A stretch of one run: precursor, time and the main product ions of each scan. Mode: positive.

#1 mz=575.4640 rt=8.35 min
(295.2254 | 100)
(403.3563 | 83)
(277.2149 | 77)
(575.4681 | 68)
(279.2276 | 65)
(293.2147 | 64)
(280.2444 | 57)
(189.1130 | 51)
(389.3094 | 42)
(404.3625 | 37)
(277.1589 | 35)
(573.4065 | 35)
(119.0871 | 33)
(165.0963 | 33)
(277.2454 | 32)
(573.4441 | 32)
(241.1913 | 31)
(95.0859 | 31)
(475.3715 | 31)
(557.4616 | 31)
(194.1153 | 31)
(245.2218 | 30)
(317.2052 | 29)
(195.1440 | 28)
(385.3507 | 28)
(121.1049 | 27)
(292.2135 | 27)
(179.1200 | 27)

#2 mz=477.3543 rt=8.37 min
(477.3513 | 100)
(461.3776 | 7)
(215.1687 | 5)
(193.0857 | 5)
(237.1201 | 5)
(395.3419 | 5)
(255.2068 | 5)
(164.1096 | 5)
(286.2079 | 4)
(249.1497 | 4)
(209.1124 | 4)
(209.1969 | 4)
(159.1107 | 4)
(193.1275 | 4)
(183.1400 | 4)
(313.0565 | 4)
(475.3198 | 4)
(433.2504 | 3)
(443.3575 | 3)
(221.1565 | 3)
(133.1039 | 3)
(187.1055 | 3)
(210.1306 | 3)
(340.2773 | 3)
(425.2616 | 3)
(363.2500 | 3)
(462.2211 | 3)
(211.0588 | 3)

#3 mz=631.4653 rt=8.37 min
(337.2757 | 100)
(613.4805 | 86)
(629.4914 | 75)
(277.2093 | 56)
(614.5018 | 51)
(614.4678 | 50)
(629.4160 | 48)
(189.1183 | 28)
(615.4843 | 28)
(333.2092 | 27)
(273.1927 | 25)
(261.1038 | 25)
(337.2467 | 23)
(351.2458 | 23)
(628.4791 | 22)
(613.3831 | 21)
(353.2569 | 21)
(350.1502 | 20)
(203.1446 | 19)
(338.2769 | 18)
(233.2230 | 18)
(354.2827 | 17)
(179.1442 | 17)
(335.2177 | 16)
(167.0462 | 15)
(217.1119 | 15)
(319.2119 | 15)
(323.3046 | 15)

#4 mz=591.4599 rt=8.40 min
(591.4639 | 100)
(589.4258 | 69)
(306.1999 | 51)
(335.2180 | 48)
(277.2126 | 43)
(588.4532 | 41)
(317.2110 | 28)
(293.2075 | 23)
(185.0925 | 22)
(295.2223 | 21)
(288.1952 | 20)
(298.2423 | 20)
(288.1754 | 20)
(245.1823 | 19)
(291.1851 | 19)
(297.2380 | 19)
(278.2260 | 19)
(296.2203 | 19)
(333.1534 | 19)
(313.2780 | 18)
(589.3218 | 18)
(189.1104 | 18)
(207.1153 | 17)
(280.2329 | 17)
(263.2234 | 16)
(293.1678 | 16)
(165.1303 | 15)
(159.1202 | 14)

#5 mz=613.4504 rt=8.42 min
(613.4472 | 100)
(319.2210 | 60)
(295.2154 | 19)
(317.2154 | 17)
(320.2200 | 15)
(95.0839 | 11)
(336.2155 | 11)
(577.4912 | 10)
(201.1595 | 9)
(189.1187 | 8)
(299.2585 | 8)
(435.3375 | 7)
(223.0341 | 7)
(165.0858 | 7)
(335.1923 | 7)
(271.2328 | 6)
(298.2361 | 6)
(97.1022 | 6)
(179.1100 | 6)
(271.1796 | 6)
(317.1858 | 6)
(261.0947 | 6)
(262.1846 | 6)
(235.1344 | 6)
(142.1224 | 6)
(611.4089 | 6)
(198.1623 | 5)
(375.2632 | 5)

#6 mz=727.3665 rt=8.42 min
(337.1006 | 100)
(375.2481 | 29)
(338.1044 | 27)
(725.4692 | 19)
(667.5225 | 16)
(173.1165 | 16)
(281.2129 | 15)
(376.2349 | 15)
(568.4706 | 15)
(724.4073 | 15)
(221.1254 | 15)
(433.2361 | 15)
(109.0651 | 15)
(331.2187 | 15)
(531.3849 | 14)
(299.1627 | 13)
(382.2662 | 13)
(725.4225 | 13)
(390.3119 | 13)
(116.0756 | 13)
(261.1454 | 13)
(189.0266 | 13)
(193.1250 | 13)
(373.2323 | 12)
(389.3108 | 12)
(271.0593 | 12)
(239.2187 | 12)
(369.1979 | 12)

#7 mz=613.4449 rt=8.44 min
(613.4406 | 100)
(319.2254 | 37)
(335.2297 | 19)
(320.2199 | 16)
(317.1953 | 11)
(189.1004 | 9)
(335.1936 | 7)
(217.1108 | 7)
(121.1022 | 6)
(271.2406 | 6)
(297.2205 | 5)
(223.0224 | 5)
(127.0585 | 5)
(611.3506 | 5)
(100.0798 | 5)
(279.2328 | 5)
(275.2027 | 4)
(610.4636 | 4)
(611.4640 | 4)
(246.2218 | 4)
(231.2078 | 4)
(369.3706 | 4)
(95.0825 | 4)
(289.2477 | 4)
(349.2456 | 4)
(136.0699 | 4)
(295.2220 | 4)
(265.2599 | 4)

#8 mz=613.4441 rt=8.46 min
(613.4421 | 100)
(319.2258 | 33)
(319.2024 | 28)
(335.2106 | 11)
(611.4330 | 11)
(593.4705 | 10)
(137.1048 | 9)
(297.2351 | 7)
(124.1151 | 7)
(442.0000 | 7)
(333.1957 | 7)
(310.2137 | 6)
(610.4510 | 6)
(279.2214 | 6)
(595.4875 | 6)
(379.3399 | 6)
(243.1812 | 6)
(276.0951 | 6)
(295.1521 | 6)
(336.2152 | 6)
(337.2322 | 6)
(349.2069 | 6)
(317.2188 | 6)
(599.4912 | 6)
(183.1284 | 5)
(214.0824 | 5)
(321.2389 | 5)
(149.1248 | 5)

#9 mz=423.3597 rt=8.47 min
(423.3541 | 100)
(327.2662 | 34)
(241.1977 | 28)
(217.1900 | 26)
(132.1024 | 25)
(203.1655 | 24)
(407.3515 | 23)
(328.2451 | 21)
(133.0971 | 21)
(180.9628 | 21)
(421.3293 | 21)
(237.0517 | 20)
(252.1712 | 19)
(213.1386 | 19)
(239.2031 | 19)
(265.1859 | 19)
(407.2832 | 19)
(261.2085 | 19)
(339.2718 | 19)
(219.1985 | 18)
(125.0525 | 18)
(222.1517 | 18)
(89.0546 | 17)
(267.2278 | 17)
(219.1782 | 17)
(279.2275 | 16)
(161.1170 | 16)
(389.3397 | 16)

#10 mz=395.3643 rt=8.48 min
(147.1186 | 100)
(377.2773 | 87)
(157.0988 | 78)
(173.1180 | 74)
(159.1106 | 64)
(393.3620 | 57)
(133.1040 | 47)
(109.0898 | 46)
(256.2688 | 45)
(131.0924 | 41)
(209.1389 | 41)
(145.0980 | 41)
(198.1393 | 41)
(241.1897 | 40)
(275.2722 | 40)
(105.0580 | 38)
(393.2120 | 38)
(161.1392 | 37)
(123.1147 | 36)
(200.1514 | 36)
(240.0980 | 35)
(111.1181 | 34)
(123.0534 | 34)
(161.1164 | 34)
(191.1845 | 34)
(247.0924 | 34)
(213.1043 | 32)
(145.0770 | 31)

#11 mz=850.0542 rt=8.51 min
(808.0008 | 100)
(807.9235 | 37)
(847.5735 | 32)
(809.0242 | 18)
(846.5615 | 15)
(675.9924 | 14)
(561.3814 | 14)
(268.1828 | 13)
(563.9710 | 12)
(489.3067 | 12)
(365.1379 | 12)
(533.3306 | 12)
(807.8762 | 11)
(243.1755 | 11)
(165.0898 | 10)
(533.3912 | 10)
(847.5046 | 10)
(656.0132 | 10)
(567.3087 | 10)
(447.3146 | 10)
(351.0544 | 10)
(229.1599 | 9)
(423.3193 | 9)
(423.3555 | 9)
(98.1026 | 9)
(447.2858 | 9)
(505.3829 | 9)
(450.2625 | 9)

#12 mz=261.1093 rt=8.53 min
(261.1086 | 100)
(261.0781 | 35)
(261.1792 | 20)

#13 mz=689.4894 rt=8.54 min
(689.4910 | 100)
(687.4669 | 52)
(686.5204 | 15)
(409.2618 | 15)
(687.4031 | 15)
(339.2945 | 15)
(375.2549 | 13)
(319.2286 | 12)
(204.1469 | 11)
(197.0764 | 10)
(277.2152 | 10)
(573.3507 | 10)
(671.5176 | 10)
(575.4006 | 10)
(501.3830 | 9)
(673.4442 | 9)
(161.1289 | 9)
(179.0733 | 9)
(234.0767 | 9)
(461.2417 | 9)
(686.4634 | 8)
(298.1868 | 8)
(560.3670 | 8)
(574.3421 | 8)
(373.2738 | 8)
(447.3289 | 8)
(349.1685 | 8)
(428.1380 | 8)

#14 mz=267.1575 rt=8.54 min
(250.1311 | 100)
(249.1588 | 94)
(129.8618 | 91)

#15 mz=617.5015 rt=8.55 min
(615.4618 | 100)
(319.2279 | 31)
(317.2096 | 16)
(614.4460 | 14)
(335.1999 | 10)
(599.5037 | 9)
(158.1052 | 8)
(320.2335 | 8)
(335.2263 | 8)
(291.1969 | 7)
(427.3731 | 7)
(305.2071 | 7)
(182.1247 | 6)
(505.4325 | 6)
(337.2413 | 6)
(95.0844 | 6)
(318.2135 | 6)
(338.2452 | 6)
(159.1205 | 5)
(321.2922 | 5)
(505.3924 | 5)
(615.5771 | 5)
(252.2068 | 5)
(148.1203 | 5)
(276.2035 | 5)
(288.1895 | 5)
(303.2169 | 5)
(333.2032 | 5)

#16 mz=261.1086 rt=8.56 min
(261.1077 | 100)
(94.0743 | 13)

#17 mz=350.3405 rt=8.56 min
(350.3409 | 100)
(110.0634 | 12)
(270.2837 | 11)
(202.1185 | 7)
(196.1550 | 7)
(123.1176 | 6)
(293.1791 | 6)
(310.2870 | 6)
(195.1014 | 6)
(288.0502 | 4)

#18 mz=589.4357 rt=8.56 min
(589.4295 | 100)
(587.4186 | 36)
(335.2324 | 23)
(293.2167 | 21)
(587.4635 | 19)
(207.1289 | 17)
(279.2325 | 15)
(305.1761 | 15)
(277.2191 | 14)
(273.1867 | 14)
(175.1437 | 12)
(141.0901 | 12)
(587.2921 | 12)
(245.1498 | 11)
(335.1783 | 11)
(153.1311 | 11)
(96.0778 | 11)
(195.1411 | 11)
(155.1070 | 10)
(305.2548 | 10)
(235.1311 | 10)
(248.1698 | 10)
(505.3459 | 10)
(311.2275 | 9)
(165.1312 | 9)
(261.2303 | 9)
(307.0885 | 9)
(512.1037 | 9)

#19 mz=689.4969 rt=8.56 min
(689.4918 | 100)
(687.4748 | 43)
(560.3572 | 24)
(559.3715 | 21)
(447.2707 | 20)
(349.1724 | 15)
(351.2043 | 14)
(687.5326 | 12)
(165.1238 | 11)
(686.4767 | 10)
(561.3835 | 10)
(559.3249 | 9)
(267.1622 | 9)
(307.1535 | 9)
(360.2614 | 9)
(181.0478 | 9)
(317.1651 | 9)
(293.1878 | 9)
(601.4031 | 9)
(560.3076 | 8)
(99.0837 | 8)
(396.1676 | 8)
(377.2272 | 8)
(208.1244 | 8)
(295.1869 | 7)
(298.2125 | 7)
(315.0409 | 7)
(95.0862 | 7)

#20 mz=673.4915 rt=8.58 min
(671.4822 | 100)
(291.1865 | 32)
(671.4241 | 31)
(671.3017 | 23)
(335.1827 | 23)
(319.2249 | 19)
(307.1275 | 17)
(207.1004 | 14)
(501.4274 | 14)
(284.2697 | 14)
(233.1275 | 13)
(383.2417 | 13)
(333.2023 | 12)
(393.3132 | 12)
(161.1329 | 12)
(227.2073 | 11)
(487.3659 | 11)
(206.1428 | 11)
(208.0783 | 11)
(167.0803 | 11)
(205.0591 | 10)
(365.1365 | 10)
(670.4300 | 10)
(122.0990 | 10)
(181.1262 | 10)
(189.1185 | 10)
(199.1179 | 10)
(235.0327 | 10)

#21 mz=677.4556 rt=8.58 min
(675.4993 | 100)
(674.4952 | 90)
(365.1388 | 57)
(291.1681 | 21)
(291.1513 | 20)
(657.4951 | 20)
(365.0776 | 19)
(337.0902 | 19)
(657.4172 | 18)
(277.2183 | 18)
(421.2121 | 17)
(417.2632 | 17)
(394.2092 | 16)
(186.0503 | 15)
(219.1289 | 15)
(351.1949 | 15)
(342.2046 | 15)
(279.2262 | 14)
(329.2177 | 14)
(462.3507 | 14)
(490.3730 | 14)
(509.4024 | 14)
(658.5237 | 14)
(348.1516 | 14)
(489.3771 | 13)
(229.1348 | 13)
(257.1824 | 13)
(398.3763 | 13)

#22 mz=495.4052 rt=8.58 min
(493.3922 | 100)
(495.4034 | 96)
(196.1671 | 58)
(177.1254 | 49)
(265.2598 | 48)
(323.2942 | 35)
(214.1848 | 33)
(189.1158 | 33)
(492.4054 | 30)
(209.1131 | 28)
(283.2465 | 28)
(231.1385 | 28)
(242.1665 | 27)
(135.1145 | 27)
(231.1622 | 25)
(266.2534 | 25)
(179.1128 | 25)
(493.2859 | 24)
(224.2035 | 23)
(170.1165 | 22)
(267.2631 | 22)
(115.0327 | 21)
(175.1229 | 21)
(151.1100 | 20)
(155.1267 | 20)
(477.3689 | 20)
(265.1966 | 20)
(232.1681 | 19)

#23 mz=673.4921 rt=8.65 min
(671.4887 | 100)
(303.2282 | 16)
(291.1948 | 12)
(339.2934 | 10)
(184.0712 | 9)
(227.1254 | 8)
(176.1020 | 8)
(275.1038 | 8)
(319.2214 | 8)
(333.2081 | 8)
(154.1299 | 7)
(124.0533 | 7)
(670.4772 | 7)
(424.3510 | 6)
(181.1572 | 6)
(335.1802 | 6)
(341.3293 | 6)
(297.2166 | 6)
(460.3517 | 6)
(229.1044 | 6)
(249.1144 | 6)
(293.1964 | 6)
(299.2362 | 6)
(379.3391 | 6)
(406.2545 | 6)
(251.1394 | 6)
(378.1576 | 6)
(101.0225 | 6)

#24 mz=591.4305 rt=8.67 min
(591.4304 | 100)
(207.1353 | 83)
(267.1577 | 64)
(298.1439 | 48)
(125.0965 | 40)
(251.1337 | 33)
(177.1292 | 27)
(589.4630 | 26)
(589.4268 | 23)
(292.2054 | 21)
(189.1176 | 20)
(291.1599 | 20)
(311.2213 | 19)
(321.2411 | 19)
(293.2116 | 18)
(195.1325 | 18)
(294.2141 | 17)
(317.2126 | 16)
(251.2318 | 15)
(335.2144 | 15)
(333.2096 | 14)
(574.4434 | 14)
(275.2028 | 13)
(141.0484 | 12)
(235.1664 | 12)
(236.1416 | 12)
(207.0972 | 12)
(347.2534 | 12)

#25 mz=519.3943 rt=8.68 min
(519.4005 | 100)
(319.2261 | 14)
(517.3808 | 12)
(320.2361 | 6)
(263.1690 | 4)
(503.4087 | 4)
(320.2072 | 4)
(517.4349 | 3)
(277.1807 | 3)
(224.1868 | 3)
(516.4075 | 3)
(311.2512 | 3)
(298.2471 | 3)
(233.1354 | 3)
(319.1829 | 3)
(322.2545 | 3)
(504.4083 | 3)
(231.1384 | 2)
(500.4008 | 2)
(135.1075 | 2)
(447.2778 | 2)
(183.1677 | 2)
(299.2586 | 2)
(465.3209 | 2)
(235.0931 | 2)
(291.1910 | 2)
(166.1243 | 2)
(257.1990 | 2)

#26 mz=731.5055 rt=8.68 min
(375.2483 | 100)
(729.5223 | 48)
(333.2042 | 36)
(419.2368 | 31)
(729.4438 | 27)
(207.1296 | 22)
(418.2553 | 22)
(334.2045 | 22)
(376.2432 | 21)
(193.1135 | 18)
(417.2299 | 18)
(277.2633 | 17)
(435.2706 | 17)
(201.0796 | 15)
(293.2017 | 15)
(711.5522 | 15)
(728.5349 | 15)
(337.1011 | 15)
(434.2586 | 15)
(436.2457 | 14)
(335.2050 | 14)
(451.3282 | 14)
(165.0756 | 13)
(280.1670 | 13)
(291.1187 | 12)
(405.2111 | 12)
(207.0917 | 12)
(417.2731 | 12)

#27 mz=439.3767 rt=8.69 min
(421.3748 | 100)
(235.2460 | 35)
(135.0870 | 31)
(135.1089 | 30)
(422.3860 | 26)
(183.1286 | 25)
(241.0617 | 25)
(143.1100 | 25)
(437.3362 | 23)
(127.1121 | 22)
(213.2442 | 20)
(295.1985 | 20)
(421.3040 | 20)
(193.2131 | 20)
(205.1889 | 19)
(437.3886 | 18)
(283.2637 | 15)
(109.0814 | 14)
(269.2070 | 14)
(253.1332 | 13)
(305.1463 | 12)
(419.3416 | 12)
(230.1227 | 11)
(295.3113 | 11)
(437.2246 | 11)
(379.2938 | 10)
(384.2541 | 10)
(265.2591 | 9)

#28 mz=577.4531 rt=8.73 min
(295.2242 | 100)
(277.2150 | 88)
(577.4612 | 39)
(296.2324 | 34)
(189.1120 | 33)
(265.2500 | 29)
(575.4384 | 26)
(113.0928 | 20)
(575.4834 | 19)
(231.2075 | 19)
(574.4235 | 18)
(293.1975 | 18)
(93.0698 | 17)
(195.1379 | 15)
(161.1320 | 15)
(165.1251 | 15)
(277.1470 | 14)
(293.1706 | 13)
(279.2180 | 13)
(137.0970 | 12)
(459.3544 | 12)
(121.1008 | 12)
(207.1641 | 11)
(106.0742 | 11)
(165.1672 | 11)
(298.1489 | 11)
(295.1267 | 10)
(177.1136 | 10)

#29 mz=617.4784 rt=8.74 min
(617.4766 | 100)
(615.4603 | 42)
(615.4009 | 10)
(335.1821 | 9)
(320.2300 | 9)
(335.2245 | 8)
(93.0694 | 7)
(614.4368 | 7)
(336.2273 | 7)
(337.2239 | 6)
(615.1447 | 6)
(319.2111 | 6)
(333.2153 | 6)
(615.5803 | 5)
(265.2343 | 5)
(279.2336 | 5)
(235.1385 | 5)
(170.1113 | 4)
(413.3611 | 4)
(415.3856 | 4)
(263.2066 | 4)
(165.1295 | 4)
(180.1211 | 4)
(259.2480 | 4)
(195.1410 | 4)
(214.1353 | 4)
(334.2317 | 4)
(489.4009 | 4)

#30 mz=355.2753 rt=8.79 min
(355.2785 | 100)
(284.2954 | 17)
(207.0707 | 15)
(353.3013 | 11)
(183.1371 | 10)
(127.1428 | 8)
(183.0996 | 7)
(353.6852 | 4)

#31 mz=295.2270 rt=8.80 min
(277.2205 | 100)
(277.1768 | 68)
(248.2464 | 47)
(125.0537 | 44)
(120.0947 | 30)
(99.0819 | 27)
(279.2003 | 27)
(213.1035 | 26)
(279.2197 | 24)
(171.0666 | 23)
(293.2081 | 23)
(151.1171 | 22)
(191.1509 | 21)
(203.1886 | 19)
(277.2605 | 17)
(139.0730 | 8)

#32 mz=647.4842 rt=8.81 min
(647.4865 | 100)
(645.4642 | 34)
(392.2306 | 16)
(337.1009 | 11)
(629.4867 | 11)
(335.2130 | 9)
(365.2326 | 8)
(354.2957 | 8)
(630.4940 | 8)
(151.1148 | 8)
(242.1005 | 7)
(265.2505 | 7)
(345.2414 | 7)
(628.6044 | 7)
(231.1866 | 6)
(339.2924 | 6)
(313.2700 | 6)
(97.0933 | 6)
(644.4042 | 6)
(645.3565 | 5)
(391.2138 | 5)
(196.1020 | 5)
(113.0966 | 5)
(407.3207 | 5)
(631.2320 | 5)
(644.5397 | 5)
(495.3854 | 5)
(531.4232 | 4)

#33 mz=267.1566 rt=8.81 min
(249.1767 | 100)
(231.1331 | 95)
(165.1206 | 76)

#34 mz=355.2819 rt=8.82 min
(123.0378 | 100)
(113.0734 | 91)
(163.1542 | 72)
(155.1297 | 68)
(337.3340 | 63)
(132.9292 | 56)
(338.1321 | 37)

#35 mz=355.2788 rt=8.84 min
(355.2745 | 100)
(280.2272 | 17)
(353.2300 | 16)
(255.1797 | 14)
(320.1856 | 10)
(81.0726 | 10)
(353.1523 | 10)
(284.3026 | 9)
(319.2418 | 7)
(135.1153 | 6)
(196.0805 | 5)
(185.1462 | 4)
(277.1837 | 3)
(225.7677 | 3)

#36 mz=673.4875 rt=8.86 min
(673.4966 | 100)
(671.5089 | 26)
(411.3546 | 8)
(335.2061 | 8)
(279.2306 | 5)
(291.1480 | 5)
(333.1852 | 5)
(671.0510 | 5)
(267.1544 | 5)
(223.1010 | 4)
(249.1443 | 4)
(147.1231 | 4)
(193.1636 | 4)
(248.0266 | 4)
(237.0987 | 4)
(223.0726 | 4)
(417.3185 | 4)
(203.1429 | 4)
(321.2545 | 4)
(391.2656 | 4)
(234.1841 | 4)
(422.2499 | 3)
(509.3186 | 3)
(291.1890 | 3)
(158.0948 | 3)
(563.3193 | 3)
(127.1270 | 3)
(167.1397 | 3)

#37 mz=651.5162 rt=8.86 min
(337.1067 | 100)
(649.4982 | 74)
(339.2847 | 65)
(648.4819 | 65)
(651.5218 | 64)
(338.1061 | 38)
(503.4145 | 38)
(214.1613 | 25)
(337.0652 | 23)
(634.4839 | 23)
(631.4918 | 22)
(633.5005 | 22)
(632.4955 | 21)
(340.2793 | 20)
(615.4927 | 18)
(633.4630 | 18)
(341.2811 | 17)
(293.2067 | 16)
(503.3547 | 15)
(649.3613 | 15)
(193.1953 | 15)
(615.4596 | 14)
(353.2696 | 14)
(271.2307 | 14)
(135.1148 | 13)
(192.0259 | 13)
(161.1106 | 12)
(262.2361 | 12)

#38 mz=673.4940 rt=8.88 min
(673.4919 | 100)
(671.4816 | 36)
(670.4821 | 15)
(375.2459 | 15)
(545.3611 | 11)
(671.3625 | 11)
(201.1817 | 10)
(335.2017 | 10)
(391.2443 | 10)
(417.2270 | 9)
(207.1336 | 9)
(417.2052 | 9)
(372.3055 | 9)
(653.5125 | 8)
(671.4017 | 8)
(474.3311 | 8)
(323.3059 | 8)
(583.3707 | 8)
(393.2332 | 8)
(239.1081 | 8)
(109.1001 | 7)
(291.1887 | 7)
(254.1955 | 7)
(376.2849 | 7)
(389.1226 | 7)
(552.4134 | 7)
(605.3808 | 7)
(205.1831 | 7)

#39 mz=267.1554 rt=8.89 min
(267.1526 | 100)
(125.0645 | 30)
(181.0819 | 22)
(167.1153 | 21)
(234.1441 | 17)
(133.0982 | 16)

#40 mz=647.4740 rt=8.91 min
(647.4836 | 100)
(645.4683 | 26)
(337.1089 | 23)
(339.2753 | 15)
(645.5084 | 14)
(631.4849 | 12)
(645.4250 | 11)
(177.1138 | 11)
(628.5092 | 11)
(367.2389 | 11)
(632.5125 | 10)
(173.0811 | 9)
(356.2346 | 9)
(188.1613 | 8)
(365.1326 | 8)
(175.1068 | 8)
(243.2102 | 7)
(275.2605 | 7)
(354.2992 | 7)
(363.3011 | 7)
(135.1160 | 7)
(231.2113 | 7)
(293.2164 | 7)
(181.1123 | 6)
(521.3837 | 6)
(644.5178 | 6)
(314.2789 | 6)
(378.2074 | 6)

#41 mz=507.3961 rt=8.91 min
(224.2010 | 100)
(93.0727 | 77)
(226.1985 | 74)
(95.0869 | 66)
(191.0974 | 66)
(505.3881 | 63)
(491.4047 | 62)
(212.2124 | 60)
(487.1628 | 57)
(491.4344 | 56)
(84.0408 | 55)
(209.1027 | 54)
(305.2485 | 54)
(225.2026 | 49)
(492.4603 | 47)
(183.1366 | 45)
(504.3690 | 45)
(207.0914 | 44)
(469.3311 | 44)
(486.3293 | 43)
(223.1854 | 42)
(505.3663 | 42)
(321.2742 | 41)
(264.2417 | 39)
(81.0596 | 38)
(91.0523 | 35)
(328.2120 | 34)
(117.0838 | 33)

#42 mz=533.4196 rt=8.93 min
(533.4263 | 100)
(531.3937 | 48)
(513.4045 | 17)
(163.1425 | 16)
(97.0853 | 15)
(105.0504 | 15)
(191.1304 | 15)
(322.2760 | 15)
(351.2662 | 15)
(177.1295 | 14)
(346.2441 | 13)
(471.3995 | 12)
(272.2271 | 12)
(229.1898 | 12)
(253.1778 | 12)
(165.1670 | 12)
(195.1374 | 12)
(150.1358 | 11)
(363.3205 | 11)
(276.1901 | 11)
(125.1012 | 11)
(261.1939 | 11)
(265.2543 | 11)
(278.2123 | 11)
(282.2769 | 11)
(359.2922 | 11)
(361.2775 | 11)
(450.3753 | 10)

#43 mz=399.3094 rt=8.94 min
(399.3054 | 100)
(199.0581 | 13)
(125.1255 | 10)
(397.6871 | 9)
(97.1043 | 9)
(139.1533 | 8)
(301.1642 | 8)
(397.3353 | 8)
(381.3632 | 8)
(340.3602 | 7)
(183.0333 | 7)
(309.3178 | 7)
(277.2112 | 6)
(379.3134 | 6)
(396.3982 | 5)

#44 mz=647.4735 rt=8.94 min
(647.4768 | 100)
(645.5091 | 36)
(645.4733 | 31)
(645.4388 | 29)
(337.1045 | 22)
(175.1134 | 16)
(644.5573 | 15)
(369.2671 | 14)
(631.4366 | 12)
(229.1939 | 12)
(277.2112 | 12)
(355.2803 | 11)
(519.3693 | 11)
(392.3508 | 10)
(163.1125 | 10)
(252.1222 | 10)
(438.2953 | 10)
(338.2199 | 9)
(117.0615 | 9)
(292.1996 | 9)
(319.2418 | 9)
(644.4821 | 9)
(309.2367 | 9)
(629.2946 | 9)
(139.1165 | 9)
(253.2091 | 9)
(295.2133 | 8)
(379.1614 | 8)

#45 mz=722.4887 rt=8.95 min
(663.4534 | 100)
(495.2653 | 71)
(664.4553 | 55)
(685.4302 | 46)
(607.3811 | 45)
(551.3204 | 39)
(383.1417 | 32)
(439.1798 | 31)
(496.2678 | 30)
(327.0755 | 29)
(439.2072 | 24)
(608.3993 | 23)
(440.2063 | 19)
(328.0861 | 15)
(552.3482 | 15)
(251.0305 | 13)
(384.1181 | 12)
(719.5283 | 12)
(720.5016 | 12)
(552.3275 | 11)
(664.3908 | 11)
(720.5702 | 11)
(665.4615 | 11)
(251.0559 | 10)
(607.4340 | 10)
(719.5871 | 10)
(720.6202 | 9)
(211.1595 | 9)

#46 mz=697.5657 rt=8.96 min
(695.5385 | 100)
(417.2271 | 19)
(234.1900 | 19)
(133.0858 | 17)
(532.2520 | 16)
(159.0776 | 16)
(173.0797 | 15)
(236.1732 | 15)
(252.2727 | 15)
(179.1595 | 14)
(413.2797 | 14)
(416.3071 | 14)
(299.2708 | 13)
(454.3994 | 13)
(246.1304 | 13)
(282.2610 | 13)
(676.5233 | 13)
(695.3474 | 13)
(695.6260 | 13)
(170.1144 | 12)
(429.3049 | 12)
(357.1736 | 12)
(415.2745 | 12)
(485.3501 | 12)
(654.4858 | 12)
(224.1398 | 12)
(264.2578 | 11)
(447.3343 | 11)

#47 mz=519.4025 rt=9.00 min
(238.1725 | 100)
(517.3583 | 93)
(179.1717 | 50)
(209.9660 | 44)
(262.1919 | 44)
(123.1169 | 41)
(335.2656 | 40)
(167.0481 | 38)
(279.2366 | 37)
(105.0637 | 35)
(123.0807 | 35)
(502.4287 | 35)
(503.4533 | 33)
(365.1637 | 32)
(263.1898 | 32)
(233.1082 | 31)
(475.4486 | 31)
(503.4063 | 31)
(211.1298 | 30)
(235.1145 | 30)
(265.2190 | 30)
(314.2480 | 29)
(308.2928 | 24)
(149.0920 | 22)
(516.4490 | 21)
(502.4023 | 20)
(335.2013 | 17)
(306.2642 | 16)

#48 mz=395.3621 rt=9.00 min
(395.3636 | 100)
(161.1185 | 46)
(393.3177 | 33)
(83.0845 | 32)
(357.2554 | 32)
(172.1222 | 28)
(393.2599 | 25)
(393.3416 | 22)
(227.1744 | 21)
(145.1035 | 21)
(360.1699 | 21)
(393.1566 | 18)
(91.0527 | 17)
(98.9821 | 17)
(255.2141 | 15)
(309.2715 | 10)
(296.2301 | 7)

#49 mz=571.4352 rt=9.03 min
(571.4409 | 100)
(317.1924 | 56)
(569.4899 | 56)
(294.2793 | 49)
(295.2254 | 28)
(251.1912 | 27)
(118.0914 | 25)
(195.0929 | 24)
(214.1575 | 23)
(371.2439 | 23)
(447.2266 | 23)
(425.3541 | 22)
(272.1582 | 22)
(568.4981 | 21)
(279.2257 | 21)
(253.2457 | 20)
(298.2153 | 20)
(261.1047 | 18)
(216.1320 | 17)
(310.1482 | 17)
(250.2005 | 17)
(371.3275 | 17)
(290.1799 | 16)
(294.2070 | 16)
(555.2398 | 16)
(212.1387 | 16)
(298.2736 | 16)
(569.3346 | 16)

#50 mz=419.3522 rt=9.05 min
(153.0539 | 100)
(184.0846 | 11)
(364.8070 | 11)
(417.2198 | 10)
(261.2684 | 10)
(215.1830 | 9)
(347.2006 | 8)
(249.2156 | 8)
(417.0367 | 8)

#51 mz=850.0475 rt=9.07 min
(808.0078 | 100)
(847.5980 | 32)
(807.9409 | 23)
(850.0356 | 18)
(233.1790 | 13)
(565.3638 | 13)
(675.9670 | 12)
(547.4292 | 12)
(808.9930 | 12)
(847.5150 | 11)
(439.1756 | 11)
(313.2678 | 11)
(245.9424 | 10)
(848.4988 | 10)
(695.9708 | 10)
(846.6393 | 10)
(115.0481 | 9)
(283.2593 | 9)
(156.0963 | 9)
(249.2139 | 9)
(437.2980 | 9)
(523.9490 | 9)
(167.1101 | 9)
(484.3017 | 9)
(595.2808 | 9)
(117.0931 | 8)
(272.1659 | 8)
(429.9436 | 8)

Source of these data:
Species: Homo sapiens
MS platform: maXis
Sample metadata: method: reverse phase C18, positive ESI, maXis II; treatment: decomposition of donor body outdoors; extract: 80% methanol; material: skin swab; clinical group: deceased
Project: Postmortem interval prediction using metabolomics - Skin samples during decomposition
